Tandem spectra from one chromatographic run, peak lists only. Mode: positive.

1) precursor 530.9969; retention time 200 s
No.	M/Z	intensity
1	97.0082	168
2	123.8585	177
3	128.9518	999
4	144.9258	882
5	148.1688	192
6	296.3120	230
7	371.9608	249
8	407.4186	202
9	492.4442	178

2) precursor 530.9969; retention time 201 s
No.	M/Z	intensity
1	207.1094	183
2	367.1069	179
3	429.8817	300
4	446.1172	521
5	450.2495	216
6	487.0657	596
7	500.3569	639
8	508.3915	188
9	513.1313	999
10	514.1644	282

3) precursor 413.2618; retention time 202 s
No.	M/Z	intensity
1	129.0754	452
2	255.2301	999
3	269.2108	801
4	273.1781	418
5	287.1970	188
6	301.1095	955
7	302.1580	155
8	327.9586	322
9	394.9539	242
10	396.0992	248

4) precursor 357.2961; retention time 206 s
No.	M/Z	intensity
1	115.0375	999
2	128.9513	48
3	133.0479	58
4	164.9192	77
5	268.9917	119
6	270.9708	47
7	285.0062	173
8	286.0067	177
9	287.0032	876
10	288.0029	103

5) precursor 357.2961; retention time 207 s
No.	M/Z	intensity
1	113.0803	85
2	114.9987	384
3	132.9783	201
4	227.1399	190
5	245.0747	999
6	268.9962	36
7	339.0357	46
8	340.1049	57

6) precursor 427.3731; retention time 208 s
No.	M/Z	intensity
1	101.0585	317
2	111.0427	575
3	129.0531	321
4	136.0601	999
5	147.0630	21
6	177.0300	26
7	200.9305	27
8	231.0399	21
9	348.0656	135

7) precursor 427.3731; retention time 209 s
No.	M/Z	intensity
1	111.0097	20
2	128.9878	115
3	135.9761	64
4	141.1472	22
5	269.1887	999
6	287.2217	271
7	298.0964	83
8	348.0453	54
9	409.3888	27
10	410.3831	30

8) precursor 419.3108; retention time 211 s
No.	M/Z	intensity
1	85.1210	72
2	127.1164	494
3	149.0379	118
4	275.0272	999
5	293.1090	508
6	328.9755	57
7	334.0730	30
8	356.9814	34
9	401.0035	142
10	402.1298	75

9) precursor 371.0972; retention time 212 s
No.	M/Z	intensity
1	101.0587	29
2	111.0427	78
3	129.0531	99
4	149.0430	34
5	266.9957	184
6	268.9737	31
7	281.0467	26
8	285.0060	797
9	299.0585	31
10	355.0653	999

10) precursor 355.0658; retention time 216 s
No.	M/Z	intensity
1	226.0184	54
2	255.3001	64
3	260.9873	56
4	266.9756	999
5	268.0453	143
6	285.0288	61
7	296.1341	170
8	323.0075	183
9	337.0297	379
10	338.8684	150

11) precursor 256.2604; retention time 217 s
No.	M/Z	intensity
1	123.0654	71
2	124.1438	115
3	138.0227	64
4	183.0135	83
5	220.1603	416
6	221.1768	66
7	224.0600	274
8	238.1457	999
9	239.1742	276
10	240.1363	75

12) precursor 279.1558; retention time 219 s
No.	M/Z	intensity
1	149.0661	195
2	167.0037	112
3	195.1573	67
4	205.0520	999
5	219.1261	42
6	233.1848	37
7	243.2390	40
8	247.1247	91
9	251.2683	35
10	261.2164	361

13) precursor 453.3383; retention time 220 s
No.	M/Z	intensity
1	114.0900	18
2	209.1620	41
3	228.1564	23
4	322.2448	135
5	340.2556	40
6	435.3274	715
7	453.3378	999

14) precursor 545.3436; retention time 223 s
No.	M/Z	intensity
1	379.9675	601
2	414.2471	322
3	446.1115	327
4	501.2190	246
5	527.1311	673
6	528.3273	999
7	536.0016	517
8	538.4680	361
9	539.4395	257
10	541.0780	325

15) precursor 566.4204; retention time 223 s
No.	M/Z	intensity
1	114.0902	19
2	209.1620	45
3	228.1565	19
4	322.2448	63
5	341.2396	22
6	379.0658	17
7	435.3275	108
8	453.3379	46
9	548.4102	559
10	566.4203	999

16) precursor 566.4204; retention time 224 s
No.	M/Z	intensity
1	322.3020	41
2	391.0774	44
3	435.3824	185
4	436.3225	39
5	453.3110	32
6	548.3997	999
7	549.3849	409
8	557.6493	41
9	560.7237	26

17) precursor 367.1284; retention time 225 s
No.	M/Z	intensity
1	114.0211	27
2	160.0055	999
3	208.0307	208
4	232.0220	47
5	247.1043	39
6	309.0426	236
7	335.0862	191
8	340.0414	76
9	349.2494	62

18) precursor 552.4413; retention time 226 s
No.	M/Z	intensity
1	100.1109	339
2	114.0900	109
3	164.9241	62
4	194.0212	67
5	209.1625	66
6	210.0473	343
7	249.0530	62
8	322.2453	255
9	435.3269	914
10	453.3378	999

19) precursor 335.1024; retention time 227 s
No.	M/Z	intensity
1	91.0531	148
2	114.0359	99
3	160.0406	999
4	176.0682	685
5	189.0667	168
6	204.0300	157
7	210.0468	94
8	217.0612	345
9	222.0414	264
10	303.1383	154

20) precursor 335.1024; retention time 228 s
No.	M/Z	intensity
1	160.0021	999
2	176.0327	452
3	245.1862	28
4	247.2367	31
5	275.2344	38
6	289.2491	53
7	303.2341	42
8	317.2215	219
9	318.1199	43
10	326.7748	97

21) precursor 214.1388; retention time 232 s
No.	M/Z	intensity
1	100.0702	32
2	114.0039	33
3	140.0713	73
4	154.1803	33
5	156.1907	34
6	158.0330	999
7	178.1853	74
8	179.2036	40
9	196.1805	699
10	197.1007	536

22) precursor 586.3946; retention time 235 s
No.	M/Z	intensity
1	383.1914	275
2	421.0352	602
3	485.2779	304
4	497.3586	771
5	528.3135	267
6	537.6181	327
7	550.2180	279
8	551.0969	271
9	568.1758	999
10	569.2430	631

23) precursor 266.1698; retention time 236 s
No.	M/Z	intensity
1	152.0254	100
2	166.0164	162
3	207.1957	213
4	208.0387	171
5	219.2546	133
6	225.0103	219
7	230.0099	112
8	238.1154	301
9	248.1698	999
10	249.1673	583

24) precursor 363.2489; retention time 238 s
No.	M/Z	intensity
1	99.1238	271
2	148.9257	184
3	209.9941	54
4	246.1958	41
5	247.0643	999
6	265.1012	205
7	287.1038	32
8	331.1794	48
9	345.1037	108
10	346.1938	35

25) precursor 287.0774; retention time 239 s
No.	M/Z	intensity
1	177.0758	999
2	187.0717	67
3	225.0962	59
4	226.9771	39
5	241.1095	39
6	251.1386	44
7	255.1087	156
8	257.0957	70
9	269.1234	300
10	270.2421	60

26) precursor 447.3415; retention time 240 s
No.	M/Z	intensity
1	114.0899	340
2	149.0215	308
3	179.0333	162
4	210.0476	63
5	318.8518	75
6	356.0854	70
7	356.8975	157
8	358.8935	474
9	407.7833	999
10	417.7798	194

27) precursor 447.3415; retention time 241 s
No.	M/Z	intensity
1	141.0704	735
2	149.0378	103
3	289.1131	999
4	307.2005	380
5	326.0170	107
6	349.1546	77
7	385.0980	78
8	429.1498	369
9	430.1668	412
10	431.1137	716

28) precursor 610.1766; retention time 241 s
No.	M/Z	intensity
1	149.0428	184
2	221.0812	300
3	239.0912	117
4	281.0472	170
5	285.0056	296
6	299.0577	171
7	355.0651	999
8	400.9792	126
9	415.0303	80
10	418.9892	64

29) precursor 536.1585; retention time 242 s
No.	M/Z	intensity
1	149.0430	756
2	167.0532	128
3	221.0813	209
4	281.0476	897
5	299.0578	999
6	326.9622	122
7	341.0131	110
8	344.9719	361
9	359.0232	151
10	415.0316	206

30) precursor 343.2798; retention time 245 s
No.	M/Z	intensity
1	119.0520	400
2	231.1855	999
3	240.2664	590
4	242.9831	514
5	255.1847	177
6	273.1219	241
7	311.2327	130
8	325.1332	601
9	326.0317	200
10	334.8134	128

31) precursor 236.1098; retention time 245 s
No.	M/Z	intensity
1	138.1259	999
2	159.0629	225
3	171.8682	134
4	189.8784	175
5	194.8839	63
6	199.8738	66
7	212.8942	467
8	218.1153	25
9	222.8894	122
10	227.9221	90

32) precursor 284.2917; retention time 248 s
No.	M/Z	intensity
1	141.0639	14
2	160.9745	14
3	166.1206	14
4	166.9978	14
5	170.0900	33
6	200.1002	87
7	214.1157	41
8	222.9661	16
9	252.1674	156
10	284.2910	999

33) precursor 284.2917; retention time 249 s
No.	M/Z	intensity
1	200.0256	493
2	208.0792	59
3	210.0437	89
4	213.0892	61
5	214.0547	320
6	222.0182	77
7	239.1398	192
8	252.0927	670
9	266.1462	999
10	267.0666	476

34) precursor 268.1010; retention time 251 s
No.	M/Z	intensity
1	136.0600	999
2	156.1361	26
3	179.0328	41
4	209.9117	41
5	227.9222	436
6	237.9177	124
7	244.9600	272
8	254.9561	25
9	268.1006	234

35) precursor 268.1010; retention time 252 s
No.	M/Z	intensity
1	135.9610	999
2	156.1204	148
3	186.9673	38
4	212.2517	49
5	222.2399	80
6	223.0560	120
7	224.9885	51
8	226.7554	133
9	250.1747	321
10	251.0946	386

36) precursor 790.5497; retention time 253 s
No.	M/Z	intensity
1	382.3480	68
2	406.0733	50
3	531.2543	71
4	605.6344	999
5	644.5020	112
6	720.4349	145
7	746.3575	82
8	758.9380	120
9	761.8615	59
10	772.3480	189

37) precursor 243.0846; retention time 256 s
No.	M/Z	intensity
1	154.1193	92
2	155.0728	101
3	165.1071	99
4	167.9947	126
5	168.9746	252
6	184.1090	114
7	198.0617	231
8	199.1395	595
9	225.1725	999
10	226.1495	785

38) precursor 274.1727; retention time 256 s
No.	M/Z	intensity
1	113.0695	27
2	116.0692	183
3	128.0690	511
4	130.0846	136
5	147.1109	28
6	173.1261	999
7	185.1259	97
8	196.1093	44
9	242.1470	61
10	274.1726	958

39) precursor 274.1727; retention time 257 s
No.	M/Z	intensity
1	128.0201	220
2	145.0630	71
3	147.1064	183
4	173.0491	999
5	231.1682	71
6	239.1462	80
7	242.0676	227
8	246.1794	68
9	256.1700	139
10	257.0566	447

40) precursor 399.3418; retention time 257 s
No.	M/Z	intensity
1	98.9828	74
2	101.0583	293
3	101.0944	100
4	111.0426	789
5	129.0528	641
6	143.0082	145
7	199.0700	999
8	255.1915	126
9	267.1170	77
10	299.1568	271

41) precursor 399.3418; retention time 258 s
No.	M/Z	intensity
1	128.9681	98
2	199.0963	132
3	255.1281	999
4	273.1622	327
5	294.0931	67
6	299.1025	765
7	300.1351	47
8	339.1626	51
9	381.2430	186
10	382.3245	45

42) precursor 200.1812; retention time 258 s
No.	M/Z	intensity
1	147.1146	8
2	165.1252	7
3	168.0745	7
4	168.0980	6
5	171.0738	37
6	172.0845	13
7	177.0058	25
8	182.1511	10
9	183.1349	11
10	200.1813	999

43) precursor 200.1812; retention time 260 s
No.	M/Z	intensity
1	137.1216	71
2	140.0260	98
3	158.0444	113
4	159.0599	305
5	165.1942	341
6	168.0605	102
7	170.1217	55
8	171.1764	51
9	182.0929	566
10	183.1031	999

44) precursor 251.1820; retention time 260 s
No.	M/Z	intensity
1	95.0478	77
2	95.0846	67
3	107.0840	66
4	138.9908	187
5	153.0678	299
6	223.9734	114
7	227.9222	999
8	233.0326	174
9	237.9175	316
10	241.9840	333

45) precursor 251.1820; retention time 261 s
No.	M/Z	intensity
1	117.0882	907
2	123.0528	105
3	135.0575	129
4	175.0449	839
5	191.1245	175
6	193.2217	185
7	205.0629	98
8	209.1281	100
9	215.2083	133
10	233.1670	999

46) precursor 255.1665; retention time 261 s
No.	M/Z	intensity
1	95.0844	40
2	109.0997	51
3	149.1302	33
4	185.0996	31
5	195.1350	496
6	219.2069	38
7	227.9221	51
8	231.9185	70
9	237.1806	32
10	255.1676	999

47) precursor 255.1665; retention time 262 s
No.	M/Z	intensity
1	149.1450	25
2	171.1575	20
3	185.0326	24
4	191.2041	21
5	195.0658	999
6	199.1343	33
7	209.1411	47
8	219.1349	151
9	237.1487	542
10	238.1525	108

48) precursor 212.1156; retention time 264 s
No.	M/Z	intensity
1	119.1147	67
2	142.0286	999
3	148.1439	117
4	152.0397	139
5	166.0964	96
6	168.0262	103
7	184.1944	115
8	193.0756	111
9	194.1144	541
10	195.0923	293

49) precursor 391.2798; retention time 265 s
No.	M/Z	intensity
1	71.0558	82
2	113.0696	276
3	148.9745	843
4	166.9555	185
5	261.0826	211
6	279.1156	999
7	373.2440	29

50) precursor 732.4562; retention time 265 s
No.	M/Z	intensity
1	171.1105	130
2	199.1773	90
3	213.1567	97
4	225.1562	121
5	270.1773	999
6	284.1937	86
7	341.2136	102
8	355.2634	159
9	383.2603	423
10	454.2962	102

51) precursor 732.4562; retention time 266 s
No.	M/Z	intensity
1	383.3102	46
2	454.2699	34
3	463.2641	29
4	468.4223	35
5	496.3302	467
6	567.3269	999
7	568.3011	20
8	714.4946	120

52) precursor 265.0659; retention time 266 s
No.	M/Z	intensity
1	137.0944	34
2	188.9788	32
3	206.1376	58
4	207.1208	33
5	222.9735	517
6	223.9749	359
7	247.1270	41
8	247.1644	47
9	247.2386	70
10	265.0655	999

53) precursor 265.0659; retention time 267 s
No.	M/Z	intensity
1	135.1812	90
2	153.1535	87
3	163.0862	187
4	203.1964	94
5	205.7931	420
6	219.0860	112
7	229.2022	158
8	233.1898	140
9	247.1922	999
10	248.0413	131

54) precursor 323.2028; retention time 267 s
No.	M/Z	intensity
1	98.9827	239
2	113.0581	657
3	115.0705	52
4	117.0909	61
5	131.0685	999
6	189.1091	156
7	205.9884	58
8	276.8113	545
9	286.8075	320
10	299.8291	135

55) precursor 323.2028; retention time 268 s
No.	M/Z	intensity
1	113.0194	456
2	131.0548	524
3	189.0447	999
4	207.1328	312
5	210.8870	237
6	247.1985	572
7	265.2084	401
8	277.1887	178
9	305.1421	775
10	305.9213	192

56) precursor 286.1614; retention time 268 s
No.	M/Z	intensity
1	97.0035	40
2	124.9979	39
3	126.0895	68
4	154.0840	92
5	168.0746	53
6	177.0650	999
7	198.1096	112
8	200.1004	64
9	222.9651	38
10	224.9619	48

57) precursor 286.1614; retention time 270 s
No.	M/Z	intensity
1	154.0924	158
2	177.1388	60
3	198.0894	101
4	200.1135	34
5	223.1007	32
6	226.1612	43
7	242.0755	999
8	251.0854	47
9	268.2210	174
10	269.1082	330

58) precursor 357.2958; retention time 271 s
No.	M/Z	intensity
1	92.0328	34
2	115.0374	683
3	224.1853	31
4	227.9217	115
5	267.9642	308
6	286.8050	33
7	287.0041	115
8	316.8537	999
9	317.8584	41
10	326.8481	258

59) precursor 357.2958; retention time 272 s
No.	M/Z	intensity
1	113.1056	83
2	115.0503	407
3	133.0413	184
4	227.0469	167
5	245.0621	999
6	257.0157	35
7	299.1606	38
8	339.1430	112
9	340.1949	57

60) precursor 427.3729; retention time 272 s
No.	M/Z	intensity
1	101.0585	473
2	111.0427	999
3	129.0530	655
4	136.0603	61
5	147.0635	67
6	269.2071	60
7	391.3646	20
8	403.4435	22

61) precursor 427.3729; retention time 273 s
No.	M/Z	intensity
1	111.0472	51
2	129.0048	131
3	269.1841	999
4	287.1931	279
5	315.2375	22
6	409.1350	27
7	410.2522	51

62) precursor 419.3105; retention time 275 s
No.	M/Z	intensity
1	85.0548	169
2	127.0160	508
3	149.0208	116
4	166.9572	27
5	275.0891	999
6	293.0666	417
7	375.2244	34
8	387.9327	43
9	401.0829	167
10	402.2491	74

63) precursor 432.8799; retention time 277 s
No.	M/Z	intensity
1	208.9383	56
2	210.9320	116
3	318.9000	125
4	320.9076	999
5	322.9338	810
6	415.2686	68
7	416.1968	22

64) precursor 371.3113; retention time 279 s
No.	M/Z	intensity
1	101.0586	370
2	111.0426	888
3	129.0529	999
4	133.0848	64
5	147.0631	266
6	195.0332	60
7	266.9974	54
8	268.2596	112
9	285.0059	243
10	355.0648	411

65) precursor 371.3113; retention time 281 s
No.	M/Z	intensity
1	110.9711	42
2	128.9121	260
3	146.9473	235
4	241.0765	298
5	258.1946	25
6	259.1150	999
7	353.1270	67
8	354.9515	481

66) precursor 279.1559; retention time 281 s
No.	M/Z	intensity
1	95.0845	127
2	107.0838	122
3	109.0999	164
4	121.0997	145
5	135.1151	197
6	149.0215	999
7	166.1187	153
8	201.0444	111
9	255.9105	127
10	261.2174	222

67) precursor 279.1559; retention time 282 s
No.	M/Z	intensity
1	149.0379	163
2	151.0678	69
3	166.1519	31
4	167.0230	177
5	205.0082	999
6	206.0793	46
7	219.0387	35
8	237.9605	27
9	243.2148	70
10	261.1263	378

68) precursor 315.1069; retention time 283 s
No.	M/Z	intensity
1	193.0497	426
2	241.0952	207
3	253.1261	239
4	260.2542	172
5	269.1997	726
6	272.9126	209
7	274.1498	386
8	282.9891	243
9	297.1187	999
10	298.1713	719

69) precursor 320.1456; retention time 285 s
No.	M/Z	intensity
1	114.0544	90
2	132.9868	401
3	178.9975	893
4	238.1098	34
5	250.1123	999
6	288.1889	37
7	292.1271	834
8	302.0454	44
9	303.2003	26

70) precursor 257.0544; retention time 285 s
No.	M/Z	intensity
1	117.0684	35
2	129.0684	25
3	131.0476	93
4	131.0838	280
5	141.0679	37
6	144.0550	35
7	159.0783	999
8	257.0534	121

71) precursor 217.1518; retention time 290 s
No.	M/Z	intensity
1	87.0833	447
2	142.0440	853
3	155.0506	469
4	157.1134	428
5	168.0531	204
6	173.1553	999
7	175.9495	574
8	185.0876	680
9	199.0717	872
10	200.1656	503

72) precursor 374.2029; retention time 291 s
No.	M/Z	intensity
1	274.1094	37
2	286.0817	267
3	304.0605	727
4	311.3583	25
5	356.1293	999
6	357.0201	139

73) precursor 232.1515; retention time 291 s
No.	M/Z	intensity
1	98.0586	138
2	107.0690	979
3	170.1152	999
4	173.0943	214
5	174.1255	511
6	193.0193	136
7	194.1146	125
8	200.1037	182
9	214.1208	138
10	214.1769	536

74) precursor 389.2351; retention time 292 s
No.	M/Z	intensity
1	116.0691	100
2	130.0845	23
3	185.1259	22
4	199.1411	83
5	243.1303	54
6	245.1462	37
7	288.1878	486
8	314.2031	22
9	357.2086	25
10	389.2342	999

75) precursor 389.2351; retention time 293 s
No.	M/Z	intensity
1	185.0815	69
2	199.1675	268
3	243.0401	170
4	279.1303	62
5	288.2076	999
6	314.1797	90
7	326.7582	85
8	357.2334	78
9	371.0694	196
10	372.1198	89

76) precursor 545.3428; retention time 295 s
No.	M/Z	intensity
1	283.1627	221
2	447.3112	249
3	459.9984	299
4	461.0798	398
5	485.2716	470
6	486.0327	438
7	500.6537	262
8	527.3409	999
9	528.3435	436
10	537.2414	345

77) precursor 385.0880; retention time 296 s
No.	M/Z	intensity
1	241.1175	120
2	255.2051	162
3	259.3108	156
4	273.2036	165
5	311.1540	130
6	325.2162	118
7	341.1831	132
8	350.2835	130
9	367.3926	999
10	368.3075	163

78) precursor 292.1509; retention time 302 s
No.	M/Z	intensity
1	124.0742	999
2	133.0630	64
3	142.0844	90
4	227.9214	72
5	251.9210	32
6	260.1241	22
7	261.0360	72
8	262.0702	113
9	274.2143	29
10	292.1510	108

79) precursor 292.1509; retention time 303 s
No.	M/Z	intensity
1	124.0502	999
2	229.9748	176
3	250.8936	141
4	255.8828	165
5	260.1925	292
6	260.9886	142
7	261.8861	175
8	264.1994	143
9	274.2029	399
10	275.0500	357

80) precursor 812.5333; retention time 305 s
No.	M/Z	intensity
1	207.9557	637
2	605.6799	648
3	627.5186	999
4	672.4427	114
5	714.5948	448
6	725.6122	995
7	750.5558	114
8	768.8248	94
9	794.7283	326
10	795.4940	96

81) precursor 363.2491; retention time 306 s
No.	M/Z	intensity
1	96.8830	84
2	123.0789	79
3	142.1212	137
4	143.1246	112
5	149.0211	999
6	264.7790	104
7	272.1675	196
8	307.0970	574
9	322.8496	196
10	363.2451	277

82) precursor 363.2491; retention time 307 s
No.	M/Z	intensity
1	99.0968	253
2	149.0382	234
3	247.0070	999
4	251.0215	25
5	263.1252	31
6	265.1371	229
7	305.2169	23
8	320.0940	38
9	345.1119	166
10	346.0846	92

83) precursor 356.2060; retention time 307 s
No.	M/Z	intensity
1	127.0848	18
2	250.1514	598
3	267.9638	50
4	274.1273	40
5	286.0120	15
6	286.1278	651
7	316.8538	125
8	320.2296	21
9	326.8489	38
10	356.2051	999

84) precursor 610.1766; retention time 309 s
No.	M/Z	intensity
1	149.0427	157
2	221.0812	316
3	239.0911	105
4	281.0479	159
5	285.0057	276
6	299.0579	171
7	355.0652	999
8	400.9788	113
9	415.0320	85
10	418.9902	59

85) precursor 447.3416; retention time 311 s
No.	M/Z	intensity
1	141.0614	690
2	289.1639	999
3	307.1809	481
4	389.2278	187
5	404.7577	84
6	409.0681	86
7	417.4016	109
8	429.1804	467
9	430.2313	255
10	431.1136	490

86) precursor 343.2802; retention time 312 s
No.	M/Z	intensity
1	119.0377	392
2	227.1929	169
3	231.2072	999
4	240.1819	830
5	243.0542	805
6	283.0012	348
7	285.2151	322
8	307.1845	204
9	325.2212	661
10	326.1481	390

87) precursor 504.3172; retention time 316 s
No.	M/Z	intensity
1	108.0431	999
2	114.0638	62
3	118.0490	70
4	153.1911	72
5	354.7408	67
6	375.1711	200
7	390.8653	64
8	412.0401	122
9	431.2273	87
10	476.0393	73

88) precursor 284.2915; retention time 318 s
No.	M/Z	intensity
1	198.8543	109
2	238.1768	89
3	239.2185	388
4	242.2767	71
5	248.2473	137
6	249.1013	140
7	252.1478	147
8	266.1665	889
9	267.1704	999
10	284.2954	259

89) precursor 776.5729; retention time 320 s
No.	M/Z	intensity
1	494.3465	54
2	591.6851	999
3	676.8301	51
4	703.3280	54
5	716.6483	40
6	718.5754	81
7	733.8038	75
8	741.5531	100
9	749.3285	129
10	759.1011	171

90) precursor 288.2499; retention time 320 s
No.	M/Z	intensity
1	106.0849	999
2	124.9983	23
3	162.9715	23
4	177.0650	76
5	178.0684	274
6	227.1972	363
7	265.9364	24
8	270.2383	40
9	288.2496	203

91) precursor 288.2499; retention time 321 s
No.	M/Z	intensity
1	106.0842	999
2	133.1465	42
3	178.0389	130
4	188.1565	42
5	227.2243	477
6	229.2479	146
7	253.2050	61
8	256.2045	37
9	270.1695	245
10	271.1228	351

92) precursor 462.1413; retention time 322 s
No.	M/Z	intensity
1	385.3752	35
2	386.2253	33
3	401.7414	36
4	403.1468	35
5	404.2064	50
6	419.9792	40
7	427.3093	50
8	444.1545	257
9	445.1513	999
10	453.0357	61

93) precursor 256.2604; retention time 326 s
No.	M/Z	intensity
1	98.1088	86
2	131.0782	72
3	159.0167	999
4	210.1738	28
5	211.1966	27
6	215.0399	64
7	221.2382	62
8	228.1469	39
9	238.1590	298
10	239.1770	172

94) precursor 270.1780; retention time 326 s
No.	M/Z	intensity
1	156.0746	37
2	168.0744	22
3	171.0741	84
4	188.1005	27
5	200.1001	999
6	229.9204	169
7	238.1514	21
8	239.9158	52
9	270.1780	163

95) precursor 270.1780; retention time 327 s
No.	M/Z	intensity
1	188.0390	136
2	200.1018	999
3	252.1791	113
4	253.1778	83

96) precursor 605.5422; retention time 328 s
No.	M/Z	intensity
1	93.0687	144
2	95.0844	999
3	97.1000	405
4	107.0841	148
5	109.0998	683
6	121.0994	389
7	123.1154	274
8	135.1150	482
9	149.1304	139
10	605.5351	165

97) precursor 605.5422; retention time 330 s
No.	M/Z	intensity
1	265.2296	215
2	540.7110	86
3	542.1734	103
4	546.7311	131
5	547.4526	692
6	562.3295	158
7	570.5573	113
8	587.2427	470
9	588.4207	999
10	596.7367	207

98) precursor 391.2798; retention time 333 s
No.	M/Z	intensity
1	113.0485	269
2	148.9479	829
3	167.0487	169
4	257.0163	24
5	260.9956	237
6	279.0681	999
7	373.3763	38

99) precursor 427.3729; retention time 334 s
No.	M/Z	intensity
1	99.1154	24
2	101.0586	496
3	111.0427	999
4	129.0531	559
5	136.0599	48
6	147.0642	43
7	164.9187	24
8	269.2099	33
9	310.3447	21
10	334.2362	20

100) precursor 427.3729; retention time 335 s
No.	M/Z	intensity
1	111.0965	35
2	128.9702	126
3	269.1711	999
4	287.2005	243
5	409.1133	36
6	410.2175	34

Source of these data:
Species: Homo sapiens
Mass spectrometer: LTQ Orbitrap Velos
Study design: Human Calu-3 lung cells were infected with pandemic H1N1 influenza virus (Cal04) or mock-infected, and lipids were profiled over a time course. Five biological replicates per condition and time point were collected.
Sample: strain: Calu-3; method: lipidomics LC-MS/MS, positive mode, C18 column, LTQ Orbitrap Velos; material: cultured lung cells, lipid extract; treatment: mock infection; extract: MPLEx chloroform/methanol, organic phase (lipids); time: 48 h
Dataset: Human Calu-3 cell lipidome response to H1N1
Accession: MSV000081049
